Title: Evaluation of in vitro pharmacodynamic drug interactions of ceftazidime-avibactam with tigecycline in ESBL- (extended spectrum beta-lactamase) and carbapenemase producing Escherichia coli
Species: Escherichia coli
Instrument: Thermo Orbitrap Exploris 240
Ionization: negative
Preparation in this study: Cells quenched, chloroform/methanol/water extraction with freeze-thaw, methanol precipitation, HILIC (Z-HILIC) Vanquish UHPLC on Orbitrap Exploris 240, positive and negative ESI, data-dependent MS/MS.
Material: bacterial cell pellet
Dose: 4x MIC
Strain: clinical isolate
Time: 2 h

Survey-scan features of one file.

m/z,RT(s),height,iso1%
121.052,91,2.0e6,-
157.052,91,1.8e6,-
132.057,91,1.7e6,-
172.063,91,1.7e6,-
186.079,91,1.5e6,-
213.090,91,1.5e6,10
120.057,91,1.4e6,-
148.063,91,1.2e6,-
118.041,91,1.1e6,-
147.068,91,1.1e6,-
82.041,91,1.1e6,-
159.068,91,1.1e6,10
130.041,91,1.0e6,-
225.089,91,8.9e5,-
198.079,91,8.8e5,-
184.063,91,7.5e5,-
158.047,91,7.3e5,-
252.100,91,6.5e5,-
205.073,91,5.8e5,-
237.089,91,5.7e5,-
148.052,91,5.6e5,-
105.046,91,5.5e5,-
173.083,91,5.2e5,-
161.083,91,5.1e5,-
108.057,91,4.8e5,-
211.074,91,4.8e5,-
135.068,91,4.3e5,-
134.072,91,4.3e5,-
123.057,91,4.2e5,-
239.105,91,4.2e5,-
174.079,91,4.2e5,-
199.074,91,4.0e5,-
160.063,91,4.0e5,-
106.039,91,3.9e5,-
227.105,91,3.9e5,-
240.100,91,3.8e5,-
223.074,91,3.8e5,-
188.094,91,3.7e5,-
201.089,91,3.6e5,-
143.036,91,3.5e5,-
190.074,91,3.5e5,-
106.026,91,3.5e5,-
162.079,91,3.3e5,-
226.085,91,3.3e5,-
202.074,91,3.1e5,-
81.046,91,3.0e5,-
187.074,91,3.0e5,-
117.020,91,2.9e5,-
215.105,91,2.9e5,-
106.043,91,2.5e5,-
146.047,91,2.5e5,-
216.089,91,2.4e5,-
146.072,91,2.3e5,-
94.041,91,2.3e5,-
278.116,91,2.1e5,-
188.058,91,2.1e5,-
229.084,91,1.9e5,-
176.094,91,1.7e5,-
268.132,91,1.7e5,-
173.058,91,1.6e5,-
230.105,91,1.4e5,-
158.073,91,1.4e5,-
707.995,91,1.4e5,-
189.090,91,1.3e5,-
218.105,91,1.3e5,-
345.102,91,1.1e5,-
189.042,91,9.3e4,-
180.078,91,8.6e4,-
232.084,91,8.3e4,-
179.058,91,8.1e4,-
96.970,91,8.0e4,-
79.944,92,6.3e5,-
236.096,92,4.9e5,-
687.980,92,3.1e5,-
239.129,92,2.6e5,-
270.208,92,2.0e5,-
279.111,92,1.9e5,-
168.103,92,1.8e5,-
291.111,92,1.6e5,-
226.110,92,1.5e5,-
743.486,92,1.4e5,-
276.100,92,1.2e5,-
203.094,92,1.1e5,-
717.471,93,9.4e5,40
761.533,93,8.8e5,45
185.118,93,6.3e5,-
83.170,93,3.6e5,-
701.493,93,3.4e5,-
277.144,93,2.3e5,-
82.834,93,2.3e5,-
731.486,93,2.2e5,-
85.949,93,2.2e5,-
295.155,93,1.6e5,-
391.180,93,1.3e5,-
355.195,93,1.3e5,-
349.133,93,1.0e5,-
61.995,93,8.0e4,-
171.068,93,1.3e6,-
691.455,93,1.3e6,46
83.058,93,1.2e6,-
